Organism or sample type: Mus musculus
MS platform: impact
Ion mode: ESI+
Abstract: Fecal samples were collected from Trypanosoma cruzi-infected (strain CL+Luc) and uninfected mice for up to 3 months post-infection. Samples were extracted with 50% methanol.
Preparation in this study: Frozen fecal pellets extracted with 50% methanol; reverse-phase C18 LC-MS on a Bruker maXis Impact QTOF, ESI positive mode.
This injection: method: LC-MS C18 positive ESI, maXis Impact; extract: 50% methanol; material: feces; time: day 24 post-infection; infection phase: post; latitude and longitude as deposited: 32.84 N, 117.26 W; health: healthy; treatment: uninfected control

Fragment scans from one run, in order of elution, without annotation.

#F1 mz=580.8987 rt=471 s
Large (over 40%): 554.375,175.137,447.257,554.887,505.298,117.098,389.255,577.379,563.340,577.895

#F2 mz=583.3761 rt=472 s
Large (over 40%): 583.376
Small (up to 10%): 554.375,554.871,389.211,117.094,447.254,505.297,175.137,313.204,555.373

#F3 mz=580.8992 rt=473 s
Large (over 40%): 554.372,554.876,117.096,175.136,563.349
Medium (10 to 40%): 389.224,117.060,577.392,577.890,131.075

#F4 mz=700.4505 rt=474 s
Large (over 40%): 700.450
Small (up to 10%): 117.097,175.138,313.203,371.243,131.076,664.440,215.150,233.177,671.452

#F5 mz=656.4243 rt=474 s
Large (over 40%): 656.423
Small (up to 10%): 620.412,117.096,620.917,621.417,131.075,175.137,651.388,103.079,157.127

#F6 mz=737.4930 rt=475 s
Large (over 40%): 737.485
Medium (10 to 40%): 459.358,263.142,120.085
Small (up to 10%): 117.095,735.483,233.172,116.075,86.103,175.136

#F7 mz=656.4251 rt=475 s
Large (over 40%): 656.425
Small (up to 10%): 175.136,117.095,419.226,131.074,157.128,233.179,593.348,620.412,103.046

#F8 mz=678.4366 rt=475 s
Large (over 40%): 678.437
Small (up to 10%): 117.096,637.374,175.136,649.932,463.251,347.174,389.250,405.207,579.337

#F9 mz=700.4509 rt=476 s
Large (over 40%): 700.450
Small (up to 10%): 117.095,175.138,131.074,233.175,331.214,565.318,177.117,186.126,157.106

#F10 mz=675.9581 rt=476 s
Large (over 40%): 117.095,175.137,672.451,672.948,103.044
Medium (10 to 40%): 233.178,87.051,579.335,673.460,447.291

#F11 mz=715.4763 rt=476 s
Large (over 40%): 715.474
Small (up to 10%): 117.096,712.456,711.941,175.138,133.089,233.178,711.449,306.280,653.411

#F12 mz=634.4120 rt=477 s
Large (over 40%): 634.412
Small (up to 10%): 117.095,598.406,175.137,599.401,605.405,605.906,631.456,103.044,375.196

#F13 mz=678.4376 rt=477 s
Large (over 40%): 678.436
Small (up to 10%): 117.097,175.137,389.253,579.337,157.108,233.177,463.254,313.202,87.050

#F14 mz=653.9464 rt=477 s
Large (over 40%): 175.136,117.096,650.430,627.418,651.400,233.180,419.233
Medium (10 to 40%): 361.185,477.269,186.126

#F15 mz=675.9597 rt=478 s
Large (over 40%): 672.449,672.953
Medium (10 to 40%): 117.095,103.044,175.137,389.260,157.126,671.952,673.456,233.178

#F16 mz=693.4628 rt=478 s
Large (over 40%): 693.459
Small (up to 10%): 691.458,175.137,690.436,117.096,689.930,233.174,99.086,133.091,389.250

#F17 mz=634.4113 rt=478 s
Large (over 40%): 634.411
Small (up to 10%): 605.412,175.137,117.095,103.044,607.367,313.201,605.910,433.242,375.201

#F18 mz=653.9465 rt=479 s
Large (over 40%): 650.437,175.138
Medium (10 to 40%): 117.095,651.398,650.951,361.188,233.179,157.108,103.045,627.420

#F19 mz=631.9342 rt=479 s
Large (over 40%): 175.138,117.097,233.179,607.365,628.426,103.044,605.416,605.914,549.324,433.241

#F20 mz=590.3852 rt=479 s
Large (over 40%): 590.385,554.375
Medium (10 to 40%): 554.876,555.380
Small (up to 10%): 131.074,117.096,389.254,313.200,555.875,563.373

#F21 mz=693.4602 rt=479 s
Large (over 40%): 693.462
Medium (10 to 40%): 691.456
Small (up to 10%): 690.433,656.922,175.137,117.095,551.337,131.076,689.939,656.428

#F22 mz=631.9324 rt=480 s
Large (over 40%): 117.095,628.423,175.136,433.241,605.912
Medium (10 to 40%): 628.926,103.043,607.360,233.177,186.128

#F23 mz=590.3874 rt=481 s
Large (over 40%): 590.383,554.374
Medium (10 to 40%): 554.872,131.075
Small (up to 10%): 555.376,117.097,175.138,403.226,389.248,327.178

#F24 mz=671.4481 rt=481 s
Large (over 40%): 671.444
Medium (10 to 40%): 117.095
Small (up to 10%): 634.913,131.075,175.137,157.107,634.417,668.423,667.922,186.128

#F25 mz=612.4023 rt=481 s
Large (over 40%): 612.397
Small (up to 10%): 175.135,583.395,583.901,117.095,233.177,157.126,576.892,87.050,552.044

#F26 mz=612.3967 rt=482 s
Large (over 40%): 612.398
Small (up to 10%): 175.137,583.398,117.095,583.899,389.218,576.387,279.240,447.258,584.395

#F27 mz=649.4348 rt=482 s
Large (over 40%): 649.433
Medium (10 to 40%): 647.429
Small (up to 10%): 117.095,591.723,646.399,175.136,637.421,131.073,447.299,405.247

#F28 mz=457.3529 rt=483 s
Large (over 40%): 457.350
Medium (10 to 40%): 165.093

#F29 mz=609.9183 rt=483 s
Large (over 40%): 583.392,389.220,117.094,131.074,583.891,505.304
Medium (10 to 40%): 447.293,563.346,233.178,447.260

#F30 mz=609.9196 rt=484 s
Large (over 40%): 583.395,326.218,117.095,325.215,606.406,583.900,175.136,447.261,313.199,389.215

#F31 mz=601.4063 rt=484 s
Large (over 40%): 337.208
Medium (10 to 40%): 338.212,325.214,319.199,355.219
Small (up to 10%): 117.097,447.255,339.212,320.202,505.299

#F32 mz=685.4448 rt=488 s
Large (over 40%): 685.444
Small (up to 10%): 117.096,175.137,361.186,186.128,103.043,447.293,157.109,233.176,651.399

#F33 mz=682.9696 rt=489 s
Large (over 40%): 117.095,679.458,175.137
Medium (10 to 40%): 186.129,651.392,656.436,477.264,361.194,535.315,419.220

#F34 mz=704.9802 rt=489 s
Large (over 40%): 701.470,701.976,117.096,175.137
Medium (10 to 40%): 579.333,233.178,157.111,405.208,521.291,389.253

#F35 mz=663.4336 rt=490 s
Large (over 40%): 663.431
Small (up to 10%): 117.096,661.461,175.136,433.244,607.363,233.176,549.324,375.205,491.286

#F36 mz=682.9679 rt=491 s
Large (over 40%): 679.455,117.095,175.137
Medium (10 to 40%): 679.962,233.179,361.186,103.043,419.226,535.312,313.203

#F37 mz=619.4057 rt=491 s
Large (over 40%): 619.404
Medium (10 to 40%): 583.393,583.894,584.400,131.075
Small (up to 10%): 117.096,584.895,233.178,175.138,389.257

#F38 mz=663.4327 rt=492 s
Large (over 40%): 663.431
Small (up to 10%): 117.096,433.245,661.466,375.199,175.138,389.252,491.282,233.179,607.365

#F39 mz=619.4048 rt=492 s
Large (over 40%): 619.404
Medium (10 to 40%): 583.393,583.895,131.075,584.397,337.237
Small (up to 10%): 117.096,616.403,389.256,175.140

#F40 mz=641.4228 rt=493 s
Large (over 40%): 641.418
Small (up to 10%): 612.416,117.094,175.137,447.260,563.339,389.245,186.128,233.177,389.221

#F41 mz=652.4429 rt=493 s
Large (over 40%): 649.419,117.095,649.910,650.414,175.136,375.201,103.042,491.282,157.129,607.367

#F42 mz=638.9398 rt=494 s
Large (over 40%): 117.096,612.915,175.136,233.177,563.339,612.414,635.412,447.296
Medium (10 to 40%): 621.386,505.303

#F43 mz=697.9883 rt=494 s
Large (over 40%): 696.442,117.095,175.139,233.176,133.090,131.075
Medium (10 to 40%): 115.079,447.292,449.270,695.414

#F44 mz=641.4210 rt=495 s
Large (over 40%): 641.419
Small (up to 10%): 117.095,612.417,612.918,175.138,389.219,505.295,563.340,613.421,389.249

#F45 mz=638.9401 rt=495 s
Large (over 40%): 612.418,175.137,505.296,117.095,612.917,635.426
Medium (10 to 40%): 389.250,108.090,389.220,563.340

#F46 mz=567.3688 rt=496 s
Large (over 40%): 567.368
Medium (10 to 40%): 117.096,389.253,115.081,505.336,447.298
Small (up to 10%): 175.136,553.315,331.207,565.335

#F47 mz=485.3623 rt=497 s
Large (over 40%): 485.360
Medium (10 to 40%): 483.381

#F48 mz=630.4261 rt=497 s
Large (over 40%): 117.096,447.255,621.391,175.136,505.298,563.340,389.234,89.065
Medium (10 to 40%): 115.079,505.336

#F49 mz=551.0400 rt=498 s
Large (over 40%): 117.093,389.254,331.214,313.205,505.344
Medium (10 to 40%): 233.179,393.206,447.293,175.134,133.096

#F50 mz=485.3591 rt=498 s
Large (over 40%): 485.359
Medium (10 to 40%): 483.380

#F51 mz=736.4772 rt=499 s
Large (over 40%): 736.477
Small (up to 10%): 117.095,175.138,579.334,447.296,186.128,463.250,233.178,695.419,313.200

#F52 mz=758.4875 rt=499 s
Large (over 40%): 758.490
Medium (10 to 40%): 117.096
Small (up to 10%): 175.135,186.127,447.293,233.178,681.402,99.085,389.254,449.238

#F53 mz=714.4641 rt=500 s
Large (over 40%): 714.465
Small (up to 10%): 117.094,175.138,709.437,233.176,419.227,186.128,389.253,477.265,505.338

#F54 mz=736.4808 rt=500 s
Large (over 40%): 736.478
Small (up to 10%): 117.095,175.137,389.250,447.297,695.414,233.178,637.374,405.211,157.107

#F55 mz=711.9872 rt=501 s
Large (over 40%): 117.096,175.136,233.177,708.474,186.126,709.438,419.226,651.392,361.183,535.312

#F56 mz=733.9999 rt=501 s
Large (over 40%): 730.494,117.096,175.137,730.995
Medium (10 to 40%): 389.252,233.177,186.127,729.989,521.294,447.291

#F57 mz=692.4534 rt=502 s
Large (over 40%): 692.452
Small (up to 10%): 117.095,175.137,157.109,665.410,389.257,607.368,233.176,186.127,433.243

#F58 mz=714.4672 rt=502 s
Large (over 40%): 714.466
Small (up to 10%): 117.095,175.136,651.394,186.127,709.437,477.269,447.293,361.190,419.219

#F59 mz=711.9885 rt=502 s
Large (over 40%): 708.475,117.094,709.464,175.137,477.269,651.394,233.177,708.793,389.252,593.348

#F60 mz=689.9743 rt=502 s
Large (over 40%): 117.095,175.137,103.043,233.176,549.331,607.368,686.458
Medium (10 to 40%): 389.255,665.406,433.242

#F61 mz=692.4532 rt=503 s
Large (over 40%): 692.452
Small (up to 10%): 117.095,175.137,233.178,389.255,103.044,375.203,433.243,665.409,491.279

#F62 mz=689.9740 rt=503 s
Large (over 40%): 117.096,175.137,157.127,186.128,375.200,491.281,665.404
Medium (10 to 40%): 686.466,433.242,447.294

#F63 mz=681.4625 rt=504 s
Large (over 40%): 679.442,175.137,117.097,678.437,679.771,491.286,103.042,433.241,115.081,678.957

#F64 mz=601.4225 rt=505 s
Large (over 40%): 389.252,447.295,505.337,117.096,175.138,331.212,133.091
Medium (10 to 40%): 87.048,599.378,539.306

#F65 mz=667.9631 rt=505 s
Large (over 40%): 117.095,664.763,175.136,665.095,233.179,665.428,641.439,389.254
Medium (10 to 40%): 447.293,447.256

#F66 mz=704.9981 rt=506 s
Large (over 40%): 175.138,703.443,117.095,133.090,233.179
Medium (10 to 40%): 115.079,131.074,157.126,103.044,389.257

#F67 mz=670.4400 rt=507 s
Large (over 40%): 670.439
Small (up to 10%): 117.096,641.439,447.294,389.251,621.386,447.257,175.136,505.299,157.107

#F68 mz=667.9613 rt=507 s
Large (over 40%): 665.098,664.768,665.433,117.095,447.258,641.436
Medium (10 to 40%): 233.177,641.942,447.296,175.134

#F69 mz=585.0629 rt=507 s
Large (over 40%): 447.299,117.097,583.392,553.318,389.251,582.374,563.380,505.343,157.129
Medium (10 to 40%): 313.202

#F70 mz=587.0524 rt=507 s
Large (over 40%): 587.050
Medium (10 to 40%): 447.297
Small (up to 10%): 389.258,117.096,553.323,175.137,448.302,584.879,584.706,433.260

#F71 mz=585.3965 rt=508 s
Large (over 40%): 447.295,553.320,117.096,389.252,313.202,583.894,505.337,549.339,563.375
Medium (10 to 40%): 582.375

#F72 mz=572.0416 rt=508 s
Large (over 40%): 572.039
Medium (10 to 40%): 389.250,447.292,313.199
Small (up to 10%): 505.334,567.340,133.090,331.209,393.208,117.096

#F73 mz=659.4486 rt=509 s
Large (over 40%): 117.095,447.258,175.137,505.302,233.178,563.341,621.381,656.423,87.048,331.175

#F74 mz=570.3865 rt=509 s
Large (over 40%): 505.336,117.096,175.137,567.351,447.297,331.215,389.251,99.086
Medium (10 to 40%): 133.090,177.115

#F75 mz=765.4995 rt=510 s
Large (over 40%): 765.500
Small (up to 10%): 117.094,175.137,99.085,447.293,389.250,233.177,331.211,87.049,157.107

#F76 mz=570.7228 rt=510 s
Large (over 40%): 117.097,389.250,567.341,447.292,313.199,505.337,393.208,509.293,563.370,331.214

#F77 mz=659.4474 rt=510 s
Large (over 40%): 117.095,175.138,157.125,87.049,505.294,447.264,117.060,656.442,133.091,233.178

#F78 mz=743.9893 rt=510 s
Large (over 40%): 743.987
Small (up to 10%): 117.096,175.135,447.294,651.398,389.251,477.271,535.310,709.440,593.351

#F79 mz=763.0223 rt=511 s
Large (over 40%): 117.095,157.127,175.137,759.511,447.295,157.106,233.177,115.080,760.016,753.462

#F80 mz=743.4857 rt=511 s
Large (over 40%): 743.484
Small (up to 10%): 117.095,447.294,175.137,389.253,477.267,651.394,157.108,233.178,505.337

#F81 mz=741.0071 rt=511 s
Large (over 40%): 117.095,175.136,233.176,157.127,389.252
Medium (10 to 40%): 709.440,737.494,651.396,447.292,186.127

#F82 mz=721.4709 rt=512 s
Large (over 40%): 721.474
Small (up to 10%): 117.096,175.136,233.178,433.241,447.289,607.367,389.251,157.127,375.199

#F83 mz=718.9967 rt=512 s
Large (over 40%): 175.137,117.094,186.128,447.295
Medium (10 to 40%): 115.080,103.044,87.049,549.332,715.468,157.109

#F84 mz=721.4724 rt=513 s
Large (over 40%): 721.474
Small (up to 10%): 117.095,175.136,389.255,491.286,447.292,665.407,157.108,433.243,607.365

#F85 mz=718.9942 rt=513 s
Large (over 40%): 117.095,175.136,103.044,233.180,157.127,186.127
Medium (10 to 40%): 715.474,389.252,665.410,607.365

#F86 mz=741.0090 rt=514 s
Large (over 40%): 737.505,117.096,175.136
Medium (10 to 40%): 737.998,233.179,389.250,505.336,563.379,447.299,651.389

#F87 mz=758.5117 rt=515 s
Large (over 40%): 758.509
Medium (10 to 40%): 117.096,175.137
Small (up to 10%): 389.252,505.332,447.289,87.050,157.106,233.177,755.478

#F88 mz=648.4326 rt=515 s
Large (over 40%): 648.426
Medium (10 to 40%): 612.416,612.916,117.096,389.250,505.337
Small (up to 10%): 563.375,133.089,233.180,645.421

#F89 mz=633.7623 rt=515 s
Large (over 40%): 447.296,389.252,117.096,505.337,175.136,313.200
Medium (10 to 40%): 621.420,563.380,331.212,99.086

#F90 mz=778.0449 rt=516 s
Large (over 40%): 117.095,175.137,115.081,233.177,776.491
Medium (10 to 40%): 389.253,99.085,291.221,447.294,133.089

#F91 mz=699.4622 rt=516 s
Large (over 40%): 699.459
Small (up to 10%): 117.095,175.136,670.458,447.291,115.080,99.085,505.298,447.265,389.250

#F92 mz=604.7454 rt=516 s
Large (over 40%): 389.254,117.096,447.293,133.090,505.336,175.135,553.321,601.378,313.199
Medium (10 to 40%): 177.114

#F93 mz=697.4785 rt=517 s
Large (over 40%): 117.096,175.137,447.264
Medium (10 to 40%): 389.254,389.217,233.177,505.294,157.107,157.126,563.341

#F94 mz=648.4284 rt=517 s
Large (over 40%): 648.425
Medium (10 to 40%): 612.413,612.914,645.080,117.095,645.410,613.420
Small (up to 10%): 175.135,505.338,389.251

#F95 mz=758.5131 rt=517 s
Large (over 40%): 758.510
Medium (10 to 40%): 117.095,175.136
Small (up to 10%): 447.295,186.129,505.335,157.108,233.178,389.251,496.335

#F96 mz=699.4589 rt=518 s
Large (over 40%): 699.460
Small (up to 10%): 117.096,389.254,447.291,621.387,175.137,157.127,505.307,670.958,389.219

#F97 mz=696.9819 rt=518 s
Large (over 40%): 117.094,175.137,157.126,233.177,389.253,447.295,670.454,679.419,115.078,505.302

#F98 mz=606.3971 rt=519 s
Large (over 40%): 606.397
Medium (10 to 40%): 117.095,389.248,447.293,505.336
Small (up to 10%): 549.351,603.407,603.377,604.396,133.090

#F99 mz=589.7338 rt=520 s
Large (over 40%): 389.253,447.292,117.096,393.210,563.377,505.334,331.211,175.137,567.334
Medium (10 to 40%): 411.251

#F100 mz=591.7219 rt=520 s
Large (over 40%): 591.721
Medium (10 to 40%): 389.253
Small (up to 10%): 505.335,447.297,331.212,175.135,117.096,313.201,233.177,177.117

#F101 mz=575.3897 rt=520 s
Large (over 40%): 447.290,117.095,175.138,389.248,505.329,313.198,133.090,331.212,349.185
Medium (10 to 40%): 448.299

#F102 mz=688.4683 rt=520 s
Large (over 40%): 117.095,685.457,685.110,684.776,175.136
Medium (10 to 40%): 313.199,389.246,563.371,607.399,233.176

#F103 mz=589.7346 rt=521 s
Large (over 40%): 389.250,117.096,175.136,505.341,447.291,567.340,586.373,99.084,313.203,393.211

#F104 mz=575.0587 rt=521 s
Large (over 40%): 505.340,313.199,389.251,447.290,563.372,117.096,175.138,476.302,331.204,349.189

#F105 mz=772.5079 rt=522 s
Large (over 40%): 772.508
Small (up to 10%): 117.095,175.136,447.291,186.127,767.476,651.395,505.337,389.252,99.085

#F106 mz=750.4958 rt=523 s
Large (over 40%): 750.495
Small (up to 10%): 747.823,117.095,747.484,175.137,157.125,748.158,233.179,389.253,505.335

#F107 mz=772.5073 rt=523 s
Large (over 40%): 772.507
Small (up to 10%): 117.095,175.138,447.295,389.255,186.128,157.125,651.398,505.336,103.043

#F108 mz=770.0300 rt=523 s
Large (over 40%): 117.095,175.136,447.298,157.125
Medium (10 to 40%): 767.494,766.514,103.045,389.249,186.129,99.086

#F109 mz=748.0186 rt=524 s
Large (over 40%): 744.848,117.096,745.180,175.137,745.515,233.180,157.126,447.293,186.128
Medium (10 to 40%): 389.253

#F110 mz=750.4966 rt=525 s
Large (over 40%): 750.496
Small (up to 10%): 747.818,117.095,747.488,175.137,748.151,389.255,447.294,748.488,233.178

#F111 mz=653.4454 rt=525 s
Large (over 40%): 117.095,175.137,447.296,133.091,157.126,87.050
Medium (10 to 40%): 621.417,313.203,477.294,186.128

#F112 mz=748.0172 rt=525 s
Large (over 40%): 744.847,745.181,117.095,175.138,745.512
Medium (10 to 40%): 108.091,745.856,389.254,233.178,447.292

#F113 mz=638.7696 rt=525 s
Large (over 40%): 117.096,447.291,505.335,389.255,175.136,133.089,597.345,621.421,563.379,635.745

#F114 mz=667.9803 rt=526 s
Large (over 40%): 447.293,175.136,117.096,389.253,505.336,621.418,563.379
Medium (10 to 40%): 233.179,313.202,157.126

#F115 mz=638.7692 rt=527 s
Large (over 40%): 389.253,117.095,175.136,505.334,133.090,447.296,597.349,233.181
Medium (10 to 40%): 563.378,331.212

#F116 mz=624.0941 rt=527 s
Large (over 40%): 117.096,622.032,233.179,389.252,505.338,447.292,621.419,607.395,133.092,175.137

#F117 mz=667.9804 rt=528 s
Large (over 40%): 117.096,447.293,175.136,389.253,505.334,621.422,563.380
Medium (10 to 40%): 664.764,664.431,448.297

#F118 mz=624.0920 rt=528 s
Large (over 40%): 389.252,447.296,117.095,175.137,621.419,505.331,622.036,133.092,313.203,563.376
